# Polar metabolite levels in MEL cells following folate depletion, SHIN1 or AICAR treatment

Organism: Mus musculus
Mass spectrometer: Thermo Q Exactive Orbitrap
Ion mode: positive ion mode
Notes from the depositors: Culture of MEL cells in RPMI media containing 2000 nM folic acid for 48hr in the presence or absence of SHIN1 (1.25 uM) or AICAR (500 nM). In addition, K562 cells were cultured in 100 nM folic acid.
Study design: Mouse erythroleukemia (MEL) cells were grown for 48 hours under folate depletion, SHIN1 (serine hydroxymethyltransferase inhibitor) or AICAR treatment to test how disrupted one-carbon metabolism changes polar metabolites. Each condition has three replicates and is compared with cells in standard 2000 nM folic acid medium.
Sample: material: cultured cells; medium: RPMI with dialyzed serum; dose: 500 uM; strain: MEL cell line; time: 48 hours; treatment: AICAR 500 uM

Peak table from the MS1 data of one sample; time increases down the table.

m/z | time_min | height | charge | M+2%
391.102 | 4.29 | 3.6e5 | - | -
490.121 | 4.29 | 3.4e5 | 1 | -
369.140 | 4.29 | 3.1e5 | - | -
548.200 | 4.29 | 2.9e5 | - | -
244.130 | 4.29 | 2.8e5 | - | -
194.104 | 4.31 | 2.1e6 | - | -
117.066 | 4.31 | 2.0e6 | - | -
175.098 | 4.31 | 2.0e6 | - | -
141.077 | 4.31 | 1.8e6 | - | -
197.104 | 4.31 | 1.6e6 | - | -
165.077 | 4.31 | 1.6e6 | - | -
168.113 | 4.31 | 1.5e6 | - | -
102.066 | 4.31 | 1.4e6 | - | -
209.104 | 4.31 | 1.3e6 | - | -
164.082 | 4.31 | 1.3e6 | - | -
218.104 | 4.31 | 1.1e6 | - | -
207.124 | 4.31 | 1.1e6 | - | -
183.088 | 4.31 | 1.0e6 | - | -
195.088 | 4.31 | 1.0e6 | - | -
189.114 | 4.31 | 1.0e6 | - | -
247.130 | 4.31 | 9.9e5 | - | -
142.061 | 4.31 | 9.8e5 | - | -
222.135 | 4.31 | 9.7e5 | - | -
234.135 | 4.31 | 9.6e5 | - | -
188.093 | 4.31 | 9.3e5 | - | -
236.114 | 4.31 | 8.8e5 | - | -
219.135 | 4.31 | 8.5e5 | - | -
211.119 | 4.31 | 8.5e5 | - | -
259.130 | 4.31 | 8.4e5 | - | -
216.125 | 4.31 | 8.4e5 | - | -
224.114 | 4.31 | 8.3e5 | - | -
250.130 | 4.31 | 7.9e5 | - | -
134.071 | 4.31 | 7.4e5 | - | -
223.119 | 4.31 | 7.4e5 | - | -
75.055 | 4.31 | 7.0e5 | - | -
263.125 | 4.31 | 6.9e5 | - | -
182.104 | 4.31 | 6.8e5 | - | -
273.146 | 4.31 | 6.7e5 | - | -
146.093 | 4.31 | 6.6e5 | - | -
261.146 | 4.31 | 6.5e5 | - | -
